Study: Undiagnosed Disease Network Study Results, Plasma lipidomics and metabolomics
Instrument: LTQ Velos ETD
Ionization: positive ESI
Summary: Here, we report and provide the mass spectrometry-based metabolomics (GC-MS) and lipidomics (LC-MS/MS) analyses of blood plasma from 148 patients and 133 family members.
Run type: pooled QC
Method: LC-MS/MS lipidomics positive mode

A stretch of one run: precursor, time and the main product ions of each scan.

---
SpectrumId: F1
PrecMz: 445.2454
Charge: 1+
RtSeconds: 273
MZ: [341.0590, 342.9594, 362.9041, 385.0720, 387.2852, 389.2158, 399.3766, 401.0719, 409.2164, 417.7770, 427.0523, 428.1942, 429.0665, 436.6942]
ab: [90, 39, 87, 166, 73, 47, 78, 49, 136, 47, 633, 109, 999, 56]

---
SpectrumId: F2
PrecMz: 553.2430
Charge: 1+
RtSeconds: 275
MZ: [357.0776, 455.1289, 471.0834, 477.3301, 493.1481, 494.5441, 495.3087, 508.9460, 513.3488, 515.3410, 534.5992, 535.3882, 536.2927, 546.7097]
ab: [38, 33, 62, 45, 84, 101, 999, 86, 35, 31, 53, 170, 32, 32]

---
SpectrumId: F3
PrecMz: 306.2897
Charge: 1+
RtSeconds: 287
MZ: [125.0859, 207.1595, 220.1801, 221.0369, 233.2250, 235.2035, 246.1462, 247.0726, 247.9874, 249.9810, 260.1768, 278.2714, 288.1623, 289.1873]
ab: [142, 264, 122, 704, 190, 88, 141, 299, 120, 186, 308, 162, 658, 999]

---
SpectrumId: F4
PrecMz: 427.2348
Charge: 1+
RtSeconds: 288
MZ: [111.1358, 129.0754, 203.0499, 239.1255, 269.1998, 287.2037, 367.0137, 369.1643, 387.0643, 391.2609, 399.2389, 408.1265, 409.2769, 410.2890]
ab: [66, 176, 84, 85, 999, 260, 110, 241, 89, 78, 186, 78, 746, 311]

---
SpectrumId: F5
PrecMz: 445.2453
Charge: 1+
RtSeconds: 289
MZ: [273.3291, 325.1548, 361.0719, 363.0421, 371.3169, 385.1888, 386.0529, 387.1826, 401.7424, 409.3804, 427.3338, 428.3323, 429.1759, 436.8586]
ab: [49, 43, 48, 162, 45, 165, 58, 147, 81, 76, 451, 100, 999, 172]

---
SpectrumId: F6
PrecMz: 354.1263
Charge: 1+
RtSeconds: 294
MZ: [103.1036, 175.1216, 261.1797, 267.2647, 294.9036, 296.0417, 297.0131, 298.1272, 310.3802, 317.3796, 322.1555, 335.2198, 336.2479, 337.2672]
ab: [999, 204, 94, 134, 223, 253, 163, 107, 79, 77, 235, 104, 577, 697]

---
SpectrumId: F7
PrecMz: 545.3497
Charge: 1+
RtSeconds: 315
MZ: [228.2163, 345.2346, 385.2674, 451.2537, 463.1583, 481.3716, 485.0090, 486.5090, 487.2326, 491.6786, 501.1566, 501.9858, 509.4480, 527.3641]
ab: [130, 137, 188, 199, 132, 107, 180, 111, 760, 170, 225, 124, 165, 999]

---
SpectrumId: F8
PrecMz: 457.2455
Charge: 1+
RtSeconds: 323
MZ: [175.0199, 239.0139, 313.1922, 372.0513, 373.0331, 397.1559, 398.0545, 399.1452, 411.2103, 413.1167, 415.9954, 421.4627, 439.3728, 440.2551]
ab: [98, 84, 164, 459, 170, 668, 383, 688, 164, 107, 242, 284, 999, 165]

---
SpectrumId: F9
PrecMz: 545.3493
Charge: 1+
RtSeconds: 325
MZ: [345.3346, 415.2694, 453.3929, 465.3990, 485.2049, 485.9777, 487.1241, 488.1839, 501.2591, 504.6108, 513.5147, 526.9185, 527.6301, 528.4408]
ab: [312, 140, 127, 147, 602, 193, 999, 156, 486, 152, 152, 555, 779, 186]

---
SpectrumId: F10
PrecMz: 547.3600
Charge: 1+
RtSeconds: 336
MZ: [305.2195, 335.3455, 371.2357, 386.2659, 463.1867, 487.1532, 488.2976, 489.3988, 492.1314, 500.6074, 511.1420, 529.2504, 530.3881, 538.6348]
ab: [54, 65, 54, 46, 76, 75, 97, 59, 51, 48, 135, 410, 999, 225]

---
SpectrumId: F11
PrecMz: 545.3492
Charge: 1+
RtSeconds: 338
MZ: [357.2585, 375.2255, 417.2216, 460.1890, 462.8707, 469.5498, 482.0789, 485.0719, 486.4012, 487.2045, 501.0723, 509.0610, 527.1985, 528.0844]
ab: [119, 308, 120, 116, 199, 150, 217, 511, 313, 849, 286, 152, 999, 435]

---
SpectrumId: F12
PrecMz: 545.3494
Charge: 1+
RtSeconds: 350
MZ: [184.1116, 283.3159, 345.2752, 387.0839, 460.2637, 467.0701, 485.1034, 486.4023, 487.2257, 501.0805, 501.6940, 504.2609, 526.5764, 527.4211]
ab: [122, 145, 200, 156, 139, 153, 312, 504, 193, 277, 126, 152, 628, 999]

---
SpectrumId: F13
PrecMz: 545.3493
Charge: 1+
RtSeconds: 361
MZ: [185.0908, 247.1257, 345.2660, 460.3760, 463.0718, 469.2304, 483.1927, 485.0156, 487.2700, 517.3871, 526.4283, 527.3231, 528.3339, 537.3854]
ab: [112, 93, 78, 79, 181, 135, 90, 221, 84, 72, 724, 999, 94, 91]

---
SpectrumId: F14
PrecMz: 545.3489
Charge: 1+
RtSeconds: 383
MZ: [124.9919, 184.0076, 185.0224, 345.0861, 485.1566, 487.1279, 509.3855, 527.2994, 528.3904]
ab: [13, 901, 232, 10, 18, 22, 11, 999, 34]

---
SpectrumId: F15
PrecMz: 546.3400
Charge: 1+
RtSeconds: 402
MZ: [104.1068, 105.1099, 106.1109, 125.0002, 133.0846, 167.9803, 184.0733, 185.0770, 185.9925, 186.0778, 315.8158, 485.2036, 528.3353, 546.3461]
ab: [377, 107, 20, 20, 11, 18, 999, 360, 12, 243, 11, 31, 97, 193]

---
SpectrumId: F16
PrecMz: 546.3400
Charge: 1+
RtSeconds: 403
MZ: [184.0265, 185.0433, 186.0400, 485.2504, 526.4495, 527.3545, 528.3140, 529.3344]
ab: [349, 113, 36, 15, 31, 999, 658, 31]

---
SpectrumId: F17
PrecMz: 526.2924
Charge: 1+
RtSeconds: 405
MZ: [124.9499, 180.9692, 269.1704, 293.1906, 311.2133, 385.2386, 465.2239, 467.2282, 508.2617, 509.3200, 526.2975]
ab: [26, 94, 24, 20, 32, 374, 16, 73, 999, 15, 933]

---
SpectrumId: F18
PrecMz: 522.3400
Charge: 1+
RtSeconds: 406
MZ: [104.1068, 105.1101, 106.1109, 124.9997, 184.0733, 185.0770, 186.0777, 338.2779, 339.2798, 504.3359, 522.3451]
ab: [425, 145, 15, 17, 999, 387, 265, 10, 23, 115, 268]

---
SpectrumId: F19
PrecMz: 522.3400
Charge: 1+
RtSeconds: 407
MZ: [184.0092, 185.0294, 186.0200, 502.3573, 503.3256, 504.3125]
ab: [331, 138, 73, 51, 441, 999]

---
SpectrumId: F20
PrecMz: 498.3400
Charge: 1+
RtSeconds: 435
MZ: [104.1068, 184.0733, 185.0770, 186.0777, 314.2645, 480.3338, 498.3434]
ab: [41, 999, 419, 313, 10, 28, 32]

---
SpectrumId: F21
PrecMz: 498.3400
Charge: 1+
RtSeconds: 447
MZ: [104.1068, 105.1100, 124.9995, 184.0733, 185.0770, 186.0777, 258.1105, 314.2772, 315.2802, 479.3318, 480.3349, 498.3459]
ab: [362, 110, 11, 999, 319, 163, 11, 15, 14, 55, 65, 134]

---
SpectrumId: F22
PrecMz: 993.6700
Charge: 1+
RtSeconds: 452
MZ: [104.1069, 105.1101, 124.9998, 184.0734, 185.0770, 186.0779, 258.1102, 313.2741, 478.3293, 479.3328, 480.3358, 496.3401, 497.3434, 498.3459]
ab: [612, 109, 19, 999, 188, 69, 28, 15, 79, 105, 73, 426, 637, 429]

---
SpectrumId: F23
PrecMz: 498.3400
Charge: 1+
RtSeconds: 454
MZ: [104.1068, 105.1101, 106.1106, 125.0000, 184.0732, 185.0769, 186.0776, 258.1096, 314.2769, 315.2800, 479.3315, 480.3350, 498.3456]
ab: [372, 111, 12, 13, 999, 345, 185, 15, 16, 12, 50, 67, 179]

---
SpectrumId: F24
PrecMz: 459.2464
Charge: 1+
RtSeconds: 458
MZ: [146.9740, 239.2620, 313.2748, 314.3688, 335.2961, 336.3705, 399.3417, 401.2692, 403.4106, 415.2509, 416.1773, 440.3260, 441.3870, 442.3245]
ab: [974, 32, 999, 93, 129, 38, 49, 83, 54, 364, 25, 74, 260, 137]

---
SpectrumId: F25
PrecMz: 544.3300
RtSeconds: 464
MZ: [104.1069, 146.9819, 339.2895, 485.2639, 486.2639, 544.3375]
ab: [433, 47, 25, 999, 14, 205]

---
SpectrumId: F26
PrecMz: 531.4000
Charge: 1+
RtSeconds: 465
MZ: [104.1068, 105.1100, 118.8784, 184.0733, 185.0770, 186.0776, 192.9432, 234.2738, 258.1574, 341.3485, 347.3372, 348.3411, 513.3928, 531.4034]
ab: [438, 121, 11, 999, 426, 295, 12, 11, 12, 17, 14, 21, 94, 194]

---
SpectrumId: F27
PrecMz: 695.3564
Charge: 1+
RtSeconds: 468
MZ: [544.6093, 555.2878, 556.3779, 591.2983, 592.3242, 638.3002, 639.3128, 656.8074, 668.2686, 676.6123, 678.5439, 685.7877, 686.9939, 689.1147]
ab: [92, 90, 78, 74, 64, 207, 101, 170, 55, 51, 95, 246, 999, 56]

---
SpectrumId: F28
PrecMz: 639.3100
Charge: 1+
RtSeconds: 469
MZ: [337.0233, 338.0273, 339.0281, 393.0864, 394.0896, 395.0920, 470.1216, 471.1227, 525.1830, 526.1840, 527.1863, 582.2467, 583.2492, 639.3116]
ab: [30, 31, 22, 50, 80, 69, 21, 28, 18, 150, 292, 240, 999, 159]

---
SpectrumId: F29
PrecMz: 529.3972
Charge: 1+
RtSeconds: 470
MZ: [104.1067, 105.1100, 124.9995, 184.0732, 185.0770, 258.1082, 347.3365, 389.3075, 512.3915]
ab: [324, 76, 20, 999, 217, 12, 22, 10, 93]

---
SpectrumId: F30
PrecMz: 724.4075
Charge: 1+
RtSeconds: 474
MZ: [439.3583, 587.8535, 597.7672, 621.2828, 637.3553, 638.2888, 665.6842, 666.7983, 675.6359, 690.6252, 692.6226, 695.1915, 705.6919, 707.5347]
ab: [26, 26, 29, 68, 999, 71, 44, 36, 30, 26, 32, 47, 36, 187]

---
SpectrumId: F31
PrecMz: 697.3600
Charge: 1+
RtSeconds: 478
MZ: [309.2827, 544.3685, 607.5888, 636.3751, 637.3408, 638.4837, 639.4794, 641.2490, 659.4455, 660.3327, 667.6732, 679.6488, 680.6205, 688.4834]
ab: [52, 44, 63, 75, 999, 245, 169, 166, 977, 292, 78, 197, 90, 268]

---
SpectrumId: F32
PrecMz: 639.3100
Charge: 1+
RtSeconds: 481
MZ: [337.0227, 338.0269, 339.0285, 393.0859, 394.0897, 395.0917, 470.1218, 471.1227, 525.1730, 526.1834, 527.1860, 582.2457, 583.2488, 639.3112]
ab: [31, 31, 22, 51, 74, 64, 16, 33, 22, 136, 302, 214, 999, 157]

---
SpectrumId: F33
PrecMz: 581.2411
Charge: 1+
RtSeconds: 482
MZ: [147.1169, 189.1638, 239.0470, 283.1093, 295.1092, 337.0237, 393.0862, 413.0569, 469.1176, 525.1802, 581.2423]
ab: [47, 14, 56, 10, 28, 286, 434, 10, 211, 975, 999]

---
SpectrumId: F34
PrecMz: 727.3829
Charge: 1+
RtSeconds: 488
MZ: [128.9535, 184.0728, 283.1097, 313.1199, 369.1824, 370.1856, 425.1587, 557.2051, 558.2120, 613.2687, 614.2720, 669.3306, 670.3350, 727.3850]
ab: [211, 27, 29, 67, 338, 50, 83, 187, 22, 772, 155, 999, 253, 79]

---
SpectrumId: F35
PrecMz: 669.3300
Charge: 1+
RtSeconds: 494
MZ: [181.0262, 189.0312, 227.0469, 245.0937, 283.1094, 313.1202, 339.1723, 353.1876, 369.1824, 383.1982, 501.1440, 557.2063, 613.2690, 669.3303]
ab: [164, 28, 24, 79, 107, 286, 34, 26, 999, 31, 39, 560, 997, 465]

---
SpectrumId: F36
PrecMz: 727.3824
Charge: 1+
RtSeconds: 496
MZ: [128.9535, 325.2082, 369.1806, 408.9135, 425.1583, 557.2065, 595.9623, 613.2705, 653.3687, 655.3881, 667.3647, 669.3292, 686.4531, 727.3817]
ab: [999, 76, 107, 35, 401, 49, 37, 225, 35, 59, 47, 353, 35, 121]

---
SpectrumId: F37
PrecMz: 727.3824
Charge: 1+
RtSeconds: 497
MZ: [425.1746, 624.3259, 629.4805, 642.3937, 645.4488, 651.4169, 655.5363, 667.3362, 668.4393, 669.4005, 670.1413, 683.4205, 689.3461, 709.6239]
ab: [125, 29, 19, 44, 96, 19, 19, 38, 39, 999, 25, 31, 20, 21]

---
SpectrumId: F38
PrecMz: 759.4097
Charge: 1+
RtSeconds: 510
MZ: [128.9528, 164.9204, 184.0732, 185.0777, 241.0625, 245.0939, 283.2630, 284.2692, 401.2082, 622.5977, 639.4543, 663.0814, 677.4012, 701.3538]
ab: [42, 94, 641, 53, 106, 138, 109, 45, 999, 36, 39, 35, 294, 148]

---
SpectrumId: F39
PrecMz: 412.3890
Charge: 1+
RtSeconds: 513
MZ: [101.0541, 128.9537, 144.1609, 150.9553, 164.8787, 170.0346, 301.1408, 376.3181, 380.3504, 407.2096]
ab: [39, 50, 30, 35, 31, 28, 46, 999, 29, 32]

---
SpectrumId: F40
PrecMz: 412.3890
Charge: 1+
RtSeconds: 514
MZ: [272.7266, 280.2476, 299.3319, 301.2462, 345.2945, 349.2836, 353.1884, 354.1924, 355.2745, 369.8748, 376.3938, 377.3368, 394.3775, 395.3183]
ab: [34, 35, 42, 66, 38, 30, 76, 127, 46, 58, 999, 76, 313, 230]

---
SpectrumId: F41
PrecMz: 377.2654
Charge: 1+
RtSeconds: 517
MZ: [123.0015, 195.1272, 261.1708, 292.2280, 303.2162, 317.1685, 318.3017, 319.2787, 321.3621, 331.2306, 333.0450, 335.2229, 341.2127, 359.3757]
ab: [93, 348, 143, 161, 96, 222, 336, 646, 140, 169, 221, 122, 97, 999]

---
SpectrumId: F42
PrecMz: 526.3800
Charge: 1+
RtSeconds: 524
MZ: [104.1068, 105.1101, 124.9997, 184.0733, 185.0770, 186.0778, 508.3669, 526.3763]
ab: [48, 15, 12, 999, 382, 271, 44, 35]

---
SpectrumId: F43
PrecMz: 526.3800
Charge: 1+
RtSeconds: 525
MZ: [125.0469, 184.0510, 185.0535, 186.0769, 467.5230, 506.3605, 508.4165, 509.4748]
ab: [10, 745, 353, 256, 13, 43, 999, 34]

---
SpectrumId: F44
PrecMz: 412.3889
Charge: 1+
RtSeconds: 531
MZ: [269.2232, 285.7019, 326.9666, 327.8939, 330.1729, 352.1862, 353.4175, 354.3772, 368.3233, 370.2442, 371.3661, 376.3687, 394.2267, 395.2580]
ab: [177, 130, 472, 227, 123, 198, 184, 943, 210, 224, 197, 151, 999, 727]

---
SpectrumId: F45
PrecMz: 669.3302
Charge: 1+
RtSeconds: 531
MZ: [181.0261, 189.0306, 227.0464, 245.0941, 283.1093, 313.1198, 339.1705, 353.1876, 369.1821, 383.1986, 501.1447, 557.2060, 613.2684, 669.3299]
ab: [180, 27, 29, 74, 112, 292, 30, 28, 999, 34, 38, 543, 995, 452]

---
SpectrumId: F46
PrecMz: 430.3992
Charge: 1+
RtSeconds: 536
MZ: [98.9840, 114.9796, 128.9536, 132.0065, 132.9905, 156.0064, 173.0332, 174.0264, 174.0388, 311.2926, 342.0143, 359.8961, 372.1661, 372.2184]
ab: [147, 40, 39, 145, 39, 112, 999, 68, 140, 60, 75, 37, 51, 82]

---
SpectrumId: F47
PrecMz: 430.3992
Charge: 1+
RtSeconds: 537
MZ: [173.0827, 174.0990, 175.0798, 208.9177, 210.9548, 311.3552, 318.8301, 320.8742, 340.3274, 370.2890, 372.2387, 398.2736, 412.3843, 413.3091]
ab: [402, 125, 210, 178, 122, 151, 803, 999, 259, 154, 249, 201, 448, 305]

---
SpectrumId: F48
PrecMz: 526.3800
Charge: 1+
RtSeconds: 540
MZ: [104.1068, 105.1101, 106.1105, 124.9999, 184.0733, 185.0770, 186.0778, 258.1101, 342.3079, 343.3109, 507.3635, 508.3664, 526.3771]
ab: [386, 111, 10, 13, 999, 356, 217, 12, 14, 17, 43, 100, 241]

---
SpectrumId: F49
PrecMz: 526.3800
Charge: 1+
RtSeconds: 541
MZ: [184.1081, 185.0821, 186.0911, 506.7028, 507.4662, 508.3502]
ab: [294, 92, 22, 28, 999, 368]

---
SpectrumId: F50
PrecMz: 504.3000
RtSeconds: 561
MZ: [120.9661, 145.9980, 164.0085, 195.0031, 341.3052, 443.2537, 461.2639, 504.3060]
ab: [13, 19, 18, 10, 44, 136, 999, 159]

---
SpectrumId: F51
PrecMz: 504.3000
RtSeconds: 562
MZ: [443.2581, 461.2602, 467.4394, 485.4787, 486.3279]
ab: [999, 867, 15, 24, 172]

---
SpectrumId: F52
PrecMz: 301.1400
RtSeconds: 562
MZ: [245.0780, 301.1413]
ab: [10, 999]

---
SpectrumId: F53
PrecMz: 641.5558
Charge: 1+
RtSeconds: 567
MZ: [198.1683, 226.1548, 228.1659, 244.1369, 268.3014, 302.1937, 339.2922, 340.2972, 361.2197, 368.2860, 398.3559, 453.3481, 582.8492, 583.5195]
ab: [49, 83, 67, 169, 27, 43, 26, 999, 150, 69, 98, 477, 29, 44]

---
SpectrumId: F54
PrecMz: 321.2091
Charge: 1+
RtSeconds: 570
MZ: [100.0878, 109.1330, 139.1745, 153.1677, 177.0204, 195.7784, 210.9260, 236.2464, 250.2621, 265.1735, 279.1319, 285.2746, 303.3654, 304.1944]
ab: [32, 62, 33, 31, 79, 49, 30, 38, 48, 167, 123, 48, 999, 261]

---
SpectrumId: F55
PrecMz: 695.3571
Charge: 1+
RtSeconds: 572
MZ: [353.0776, 364.3079, 391.3456, 413.3144, 457.0850, 610.2535, 619.4296, 620.5895, 621.5112, 635.4072, 636.3719, 637.5068, 659.4494, 677.4297]
ab: [126, 125, 119, 328, 363, 544, 121, 218, 740, 449, 155, 999, 886, 765]

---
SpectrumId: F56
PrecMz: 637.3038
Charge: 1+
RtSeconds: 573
MZ: [307.1234, 336.9899, 355.3133, 363.1989, 371.1703, 393.0556, 413.0483, 449.1731, 469.1816, 525.2737, 581.2541, 618.5511, 619.5198, 629.0690]
ab: [51, 266, 53, 86, 50, 936, 146, 65, 212, 253, 999, 41, 79, 69]

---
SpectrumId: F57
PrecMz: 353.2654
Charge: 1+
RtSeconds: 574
MZ: [163.1044, 273.1284, 279.3453, 281.3414, 283.1797, 293.2365, 294.3156, 295.2672, 297.2086, 307.3239, 308.3264, 317.2748, 335.2542, 336.2564]
ab: [79, 110, 104, 82, 99, 122, 234, 189, 90, 86, 163, 300, 999, 404]

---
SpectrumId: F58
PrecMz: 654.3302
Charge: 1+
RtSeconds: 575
MZ: [295.1942, 296.1976, 321.2102, 322.2131, 323.2170, 329.0974, 330.0994, 409.0636, 410.0665, 541.1572, 542.1600, 597.2186, 598.2228, 637.3051]
ab: [91, 100, 46, 83, 47, 103, 67, 106, 94, 142, 441, 142, 999, 133]

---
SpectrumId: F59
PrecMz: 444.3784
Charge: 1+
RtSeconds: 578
MZ: [139.8631, 285.2248, 302.3012, 314.3669, 321.3490, 327.1128, 331.1287, 341.2002, 358.9937, 362.4024, 386.2607, 425.3257, 426.3295, 427.3586]
ab: [494, 271, 123, 204, 138, 124, 230, 139, 294, 115, 272, 293, 999, 675]

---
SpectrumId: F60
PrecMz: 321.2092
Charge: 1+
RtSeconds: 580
MZ: [121.1365, 149.1489, 167.1906, 215.0999, 236.2521, 257.2493, 261.3269, 262.9688, 277.2761, 279.1860, 281.1116, 292.2171, 303.2250, 304.2826]
ab: [75, 165, 74, 97, 97, 64, 121, 180, 88, 153, 103, 84, 999, 211]
